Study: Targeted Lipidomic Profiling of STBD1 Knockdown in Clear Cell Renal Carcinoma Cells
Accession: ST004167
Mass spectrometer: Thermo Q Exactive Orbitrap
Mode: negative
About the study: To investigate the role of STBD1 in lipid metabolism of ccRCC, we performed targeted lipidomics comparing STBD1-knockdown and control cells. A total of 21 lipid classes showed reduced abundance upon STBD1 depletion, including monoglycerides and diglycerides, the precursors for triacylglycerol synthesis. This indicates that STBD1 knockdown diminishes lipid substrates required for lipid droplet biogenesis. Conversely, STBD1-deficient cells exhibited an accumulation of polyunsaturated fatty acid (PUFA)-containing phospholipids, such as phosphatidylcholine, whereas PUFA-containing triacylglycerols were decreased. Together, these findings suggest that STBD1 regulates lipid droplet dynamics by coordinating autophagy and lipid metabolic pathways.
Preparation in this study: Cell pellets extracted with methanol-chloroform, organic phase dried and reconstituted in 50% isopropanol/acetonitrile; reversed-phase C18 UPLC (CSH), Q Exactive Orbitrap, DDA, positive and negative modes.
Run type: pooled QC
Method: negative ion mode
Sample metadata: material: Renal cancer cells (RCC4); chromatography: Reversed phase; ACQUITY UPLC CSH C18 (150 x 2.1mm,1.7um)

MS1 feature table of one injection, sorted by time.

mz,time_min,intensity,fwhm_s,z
948.549,9.20,5.4e4,11,-
1135.516,9.20,5.4e4,6,-
338.198,9.20,5.0e4,24,-
993.525,9.20,4.6e4,8,-
989.510,9.20,4.1e4,11,-
904.482,9.20,3.9e4,10,-
421.227,9.20,3.7e4,11,-
1030.466,9.20,3.1e4,10,-
220.146,9.20,2.7e4,20,-
387.239,9.20,2.7e4,13,-
770.496,9.20,2.6e4,8,-
378.919,9.20,2.5e4,21,-
237.108,9.20,2.3e4,23,-
241.108,9.20,2.2e4,11,-
840.565,9.20,2.2e4,15,-
227.165,9.20,1.7e4,19,-
780.472,9.23,1.6e5,10,1
926.476,9.23,1.6e5,10,1
1469.018,9.23,7.8e4,6,-
994.463,9.23,7.8e4,8,-
822.439,9.23,6.2e4,6,-
920.459,9.23,6.1e4,8,-
702.544,9.23,5.7e4,13,1
862.560,9.23,5.0e4,11,-
916.446,9.23,4.4e4,8,-
233.103,9.23,3.0e4,26,-
257.212,9.23,3.0e4,15,-
255.124,9.23,2.3e4,21,-
807.491,9.26,1.3e5,10,-
1472.048,9.26,1.1e5,6,1
1494.029,9.26,8.4e4,6,-
946.579,9.26,8.2e4,8,1
848.458,9.26,7.9e4,11,1
904.609,9.26,6.7e4,11,-
265.148,9.26,6.1e4,20,-
1014.567,9.26,3.9e4,8,-
942.460,9.26,3.6e4,6,-
907.586,9.26,3.6e4,10,-
326.221,9.26,2.9e4,18,-
283.264,9.26,2.7e4,24,-
202.939,9.26,2.7e4,21,-
297.207,9.26,2.2e4,10,-
760.527,9.28,1.7e5,6,1
952.492,9.28,1.5e5,8,1
834.528,9.28,1.3e5,13,1
806.487,9.28,1.3e5,8,-
1498.065,9.28,6.3e4,5,-
1020.480,9.28,5.0e4,6,-
648.497,9.28,3.6e4,8,-
829.517,9.28,2.6e4,10,-
796.512,9.31,1.1e5,10,1
856.566,9.31,9.5e4,8,-
874.472,9.31,5.1e4,10,-
298.247,9.31,2.1e4,18,-
842.533,9.34,1.2e5,7,1
948.595,9.34,1.1e5,8,1
256.955,9.34,7.2e4,26,-
911.574,9.34,5.6e4,8,-
765.573,9.34,3.1e4,15,-
243.196,9.34,2.7e4,24,-
957.569,9.36,1.5e5,8,1
768.532,9.36,1.5e5,8,-
982.523,9.36,1.1e5,6,-
770.529,9.36,8.7e4,6,-
1482.093,9.36,6.3e4,6,1
838.519,9.36,2.9e4,6,-
674.512,9.39,1.8e5,10,-
718.539,9.39,1.3e5,13,-
728.558,9.39,4.6e4,18,-
213.077,9.39,2.2e4,23,-
1538.139,9.42,1.7e5,10,1
862.534,9.42,1.2e5,23,-
1512.123,9.42,6.8e4,11,-
257.176,9.42,6.5e4,13,-
864.533,9.42,5.9e4,8,-
851.565,9.42,5.0e4,10,-
201.273,9.44,1.1e5,10,-
856.537,9.44,1.1e5,13,1
1570.103,9.44,9.6e4,11,-
1009.546,9.44,7.5e4,23,-
1700.127,9.44,7.4e4,13,1
766.503,9.44,6.0e4,11,-
1002.521,9.44,5.2e4,16,-
213.113,9.44,4.6e4,19,-
299.223,9.44,3.6e4,10,-
299.259,9.44,3.6e4,49,-
934.535,9.47,1.3e5,11,1
411.385,9.47,1.1e5,11,-
1555.126,9.47,7.8e4,10,-
1510.117,9.47,6.1e4,16,-
710.514,9.50,6.7e4,6,-
311.223,9.50,4.0e4,45,-
1574.139,9.53,1.1e5,11,-
215.129,9.53,1.1e5,187,-
1576.135,9.53,1.0e5,8,-
779.762,9.53,9.3e4,8,-
229.144,9.53,6.7e4,110,-
918.555,9.53,6.6e4,16,-
633.521,9.53,6.6e4,6,-
204.360,9.53,5.8e4,11,-
826.561,9.53,5.1e4,11,-
816.559,9.55,1.5e5,10,1
255.233,9.55,4.9e4,27,-
238.891,9.55,4.6e4,70,-
247.119,9.55,4.1e4,91,-
1658.157,9.58,1.6e5,13,1
847.583,9.58,8.7e4,18,-
922.579,9.58,6.3e4,11,1
241.181,9.58,3.1e4,162,-
295.228,9.58,2.8e4,102,-
737.532,9.60,1.8e5,8,-
1534.121,9.60,1.0e5,6,1
1684.171,9.60,9.8e4,10,-
960.550,9.60,8.7e4,13,-
1508.107,9.60,8.3e4,8,1
857.887,9.60,7.7e4,11,-
803.620,9.60,7.1e4,10,-
843.537,9.60,5.3e4,6,-
868.608,9.60,4.1e4,5,-
884.504,9.63,1.4e5,8,1
1727.149,9.63,5.3e4,10,-
700.528,9.66,1.8e5,11,1
888.550,9.66,1.4e5,11,-
607.554,9.66,1.2e5,5,-
758.496,9.66,7.0e4,6,-
1028.538,9.66,4.7e4,13,-
491.359,9.66,3.2e4,21,-
213.077,9.66,2.9e4,10,-
1034.554,9.69,1.3e5,15,1
1008.539,9.69,1.1e5,28,-
945.571,9.69,4.9e4,6,-
890.549,9.69,4.5e4,11,-
1102.541,9.69,4.5e4,8,-
930.522,9.69,3.8e4,6,-
244.658,9.69,3.2e4,7,-
253.405,9.69,3.1e4,8,-
225.897,9.69,3.1e4,10,-
792.518,9.71,1.8e5,8,1
726.588,9.71,1.3e5,6,-
789.584,9.71,1.0e5,16,-
860.504,9.71,5.9e4,6,-
957.538,9.71,3.8e4,8,-
1511.126,9.71,3.1e4,6,-
862.596,9.74,8.5e4,10,-
754.540,9.74,7.8e4,11,-
864.637,9.74,6.3e4,10,-
625.517,9.74,6.1e4,7,-
802.598,9.74,4.3e4,23,-
932.639,9.74,3.1e4,8,-
920.488,9.77,1.5e5,6,-
1502.120,9.77,1.3e5,10,1
774.483,9.77,1.2e5,6,-
1570.104,9.77,8.7e4,8,1
1476.103,9.77,7.2e4,8,-
914.470,9.77,6.0e4,13,-
845.601,9.77,4.0e4,6,-
754.501,9.77,3.8e4,10,-
229.108,9.77,1.9e4,8,-
1532.882,9.80,1.1e5,6,1
1484.068,9.80,9.9e4,7,1
846.482,9.80,5.9e4,6,-
804.515,9.80,5.7e4,8,-
1482.054,9.80,5.7e4,10,1
1545.094,9.80,2.3e4,8,-
202.939,9.80,1.8e4,10,-
1460.070,9.82,1.1e5,8,1
824.498,9.82,6.6e4,8,-
849.586,9.82,6.3e4,10,1
1552.133,9.82,5.1e4,8,-
851.516,9.82,4.2e4,10,-
215.165,9.82,3.5e4,15,-
269.176,9.82,3.0e4,28,-
1365.976,9.82,2.3e4,19,-
1533.073,9.85,1.7e5,6,1
1532.068,9.85,1.1e5,8,-
719.649,9.85,7.7e4,5,-
896.498,9.85,5.8e4,10,-
970.502,9.85,5.3e4,13,1
281.249,9.85,4.0e4,13,-
852.613,9.85,3.6e4,11,-
760.514,9.85,3.0e4,24,-
257.212,9.85,2.6e4,15,-
872.498,9.88,1.7e5,10,1
712.529,9.88,1.3e5,19,1
842.466,9.88,1.2e5,13,1
1528.134,9.88,9.9e4,11,1
741.539,9.88,8.8e4,6,-
1576.051,9.88,7.1e4,11,-
1537.106,9.88,7.0e4,6,-
799.612,9.88,5.2e4,28,-
826.500,9.88,5.0e4,11,-
1597.121,9.88,5.0e4,11,-
1578.058,9.88,4.9e4,7,-
225.113,9.88,3.9e4,21,-
1008.471,9.88,3.7e4,15,1
892.483,9.88,3.2e4,10,-
827.518,9.90,1.6e5,8,1
1329.803,9.90,1.5e5,8,1
868.486,9.90,1.0e5,15,1
940.484,9.90,8.7e4,15,-
840.515,9.90,6.7e4,8,-
924.505,9.90,3.9e4,10,-
241.144,9.90,3.8e4,24,-
862.494,9.90,3.7e4,11,-
1001.455,9.90,3.7e4,15,-
387.239,9.90,2.0e4,11,-
1014.488,9.93,8.3e4,13,1
727.549,9.93,7.5e4,10,-
936.474,9.93,6.1e4,11,1
890.471,9.93,2.7e4,10,-
378.154,9.93,1.7e4,21,-
581.527,9.96,1.8e5,8,1
1303.787,9.96,7.3e4,6,-
635.538,9.96,4.7e4,7,-
831.560,9.96,4.6e4,10,-
932.600,9.96,4.0e4,15,-
609.528,9.96,3.0e4,6,-
201.149,9.96,2.9e4,70,-
201.940,9.96,2.6e4,42,-
1004.461,9.96,2.5e4,7,-
819.734,9.98,1.5e5,8,1
673.415,9.98,1.2e5,7,-
610.522,9.98,1.0e5,7,-
683.443,9.98,9.3e4,7,-
846.754,9.98,7.2e4,6,-
628.553,9.98,6.1e4,10,-
688.528,9.98,5.9e4,10,1
898.540,9.98,5.5e4,8,1
378.919,9.98,3.8e4,24,-
1082.475,9.98,3.7e4,21,-
704.524,9.98,3.0e4,6,-
312.205,9.98,2.8e4,47,-
335.891,9.98,2.1e4,28,-
792.579,10.01,1.8e5,10,-
943.740,10.01,1.6e5,8,1
738.545,10.01,1.2e5,15,-
847.756,10.01,7.5e4,5,-
894.491,10.01,4.3e4,18,-
1008.538,10.01,4.0e4,10,-
714.543,10.01,2.6e4,28,-
270.216,10.01,2.2e4,8,-
832.505,10.04,1.5e5,8,1
978.507,10.04,1.5e5,10,1
859.522,10.04,5.5e4,7,-
900.492,10.04,5.4e4,8,1
210.949,10.04,2.4e4,26,-
1542.078,10.04,2.3e4,6,-
702.544,10.04,2.2e4,11,-
856.569,10.07,1.8e5,11,1
924.596,10.07,1.4e5,11,1
800.559,10.07,5.7e4,10,-
904.498,10.07,5.7e4,7,1
1046.494,10.07,5.4e4,8,1
924.555,10.07,5.2e4,13,-
812.657,10.07,5.2e4,6,-
829.580,10.07,3.8e4,19,-
968.479,10.07,3.8e4,10,-
781.558,10.07,3.0e4,13,-
279.857,10.07,1.8e4,24,-
269.155,10.07,1.7e4,11,-
793.727,10.09,1.9e5,11,1
954.567,10.09,1.3e5,15,1
838.596,10.09,1.1e5,11,1
792.517,10.09,9.2e4,13,1
808.563,10.09,6.0e4,13,1
992.584,10.09,5.0e4,13,1
844.722,10.09,5.0e4,11,-
1022.553,10.09,4.5e4,15,1
876.551,10.09,4.4e4,10,-
950.611,10.09,3.9e4,13,-
944.537,10.09,2.8e4,8,-
1090.540,10.09,2.5e4,8,-
935.620,10.09,2.1e4,16,-
255.197,10.09,1.8e4,19,-
1261.815,10.12,1.5e5,8,1
980.582,10.12,6.7e4,10,1
654.568,10.12,3.6e4,6,-
882.584,10.12,3.3e4,23,1
452.923,10.12,3.1e4,24,-
306.919,10.12,2.4e4,11,-
229.920,10.12,2.0e4,23,-
912.595,10.15,1.5e5,11,1
900.556,10.15,1.5e5,13,1
842.595,10.15,1.4e5,6,-
316.948,10.15,8.0e4,24,-
754.552,10.15,7.7e4,8,1
1124.731,10.15,5.9e4,6,-
704.561,10.15,5.2e4,8,-
1150.746,10.15,4.9e4,6,-
610.542,10.15,4.6e4,10,-
892.644,10.15,4.2e4,13,1
890.529,10.15,3.5e4,11,1
220.147,10.15,3.3e4,60,-
248.987,10.15,3.1e4,11,-
446.906,10.15,2.3e4,23,-
493.242,10.15,1.9e4,13,-
1048.568,10.15,1.9e4,10,-
377.273,10.15,1.8e4,16,-
894.541,10.15,1.8e4,16,-
265.851,10.15,1.5e4,21,-
613.516,10.17,1.2e5,6,-
850.642,10.17,1.1e5,6,-
959.585,10.17,1.1e5,10,1
968.543,10.17,7.1e4,11,1
822.539,10.17,5.4e4,11,1
800.626,10.17,4.3e4,6,-
1036.530,10.17,3.9e4,6,-
1027.571,10.17,3.2e4,10,-
950.567,10.17,2.3e4,6,-
820.537,10.17,1.9e4,13,-
574.498,10.20,1.9e5,8,1
1440.896,10.20,1.2e5,6,1
601.517,10.20,5.6e4,6,-
248.984,10.20,2.4e4,11,-
972.561,10.20,2.1e4,10,-
275.880,10.20,1.8e4,23,-
309.171,10.20,1.8e4,21,-
878.555,10.20,1.5e4,18,-
912.535,10.23,1.5e5,10,1
984.529,10.23,4.7e4,10,1
1522.156,10.23,3.7e4,18,1
861.539,10.23,3.6e4,19,-
974.503,10.23,3.2e4,6,-
1048.509,10.23,2.9e4,24,1
904.572,10.23,2.5e4,13,-
828.614,10.23,1.6e4,8,-
225.960,10.23,1.6e4,16,-
780.568,10.25,1.7e5,13,1
1100.273,10.25,1.1e5,7,-
980.522,10.25,7.2e4,23,1
1099.271,10.25,7.0e4,5,-
223.028,10.25,5.9e4,8,-
1331.817,10.25,5.9e4,7,-
704.524,10.25,5.7e4,7,1
626.537,10.25,4.7e4,6,-
870.562,10.25,4.6e4,8,-
1130.532,10.25,3.2e4,10,-
1537.198,10.25,2.6e4,7,-
1052.516,10.25,2.5e4,15,-
903.513,10.25,2.1e4,8,-
241.946,10.25,1.7e4,16,-
325.862,10.25,1.6e4,23,-
1176.763,10.28,1.8e5,8,1
1237.815,10.28,1.5e5,7,1
994.559,10.28,1.3e5,13,1
792.555,10.28,1.1e5,10,1
848.555,10.28,1.1e5,10,1
742.502,10.28,7.0e4,8,-
916.543,10.28,6.1e4,13,1
952.587,10.28,6.1e4,20,-
1062.547,10.28,5.5e4,10,1
920.555,10.28,4.2e4,13,1
988.542,10.28,4.2e4,8,1
943.561,10.28,3.0e4,8,-
1056.530,10.28,2.9e4,10,-
491.360,10.28,2.9e4,24,-
1265.981,10.28,2.7e4,41,-
942.554,10.28,2.6e4,8,-
1605.186,10.28,1.9e4,8,-
842.567,10.28,1.8e4,8,-
907.520,10.28,1.8e4,8,-
205.988,10.28,1.6e4,20,-
884.599,10.31,1.3e5,21,1
801.575,10.31,8.9e4,8,-
904.531,10.31,8.6e4,7,-
730.576,10.31,7.7e4,16,1
786.611,10.31,6.9e4,7,-
908.599,10.31,6.0e4,13,1
826.514,10.31,3.9e4,8,-
756.591,10.31,2.3e4,15,-
227.092,10.31,2.3e4,133,-
798.530,10.34,1.7e5,10,1
1446.127,10.34,7.6e4,8,1
866.515,10.34,7.1e4,8,1
739.548,10.34,5.5e4,15,-
870.623,10.34,5.0e4,16,-
894.462,10.34,4.2e4,13,-
241.108,10.34,2.7e4,18,-
1040.465,10.34,2.7e4,13,-
257.139,10.34,2.0e4,67,-
904.491,10.36,1.9e5,13,1
758.487,10.36,1.8e5,12,1
1402.063,10.36,1.5e5,8,1
830.488,10.36,1.1e5,8,1
785.507,10.36,9.7e4,11,-
972.477,10.36,9.3e4,13,-
826.475,10.36,8.2e4,13,1
301.166,10.36,7.0e4,12,-
1424.046,10.36,6.5e4,8,1
655.351,10.36,6.4e4,6,-
800.454,10.36,4.3e4,8,1
853.493,10.36,3.8e4,13,-
1472.137,10.36,3.2e4,11,1
1496.140,10.36,3.1e4,10,1
820.484,10.36,3.1e4,10,-
890.591,10.36,2.9e4,10,-
215.092,10.36,2.8e4,58,-
815.515,10.36,2.6e4,10,-
959.442,10.36,2.4e4,6,-
257.212,10.36,2.3e4,111,-
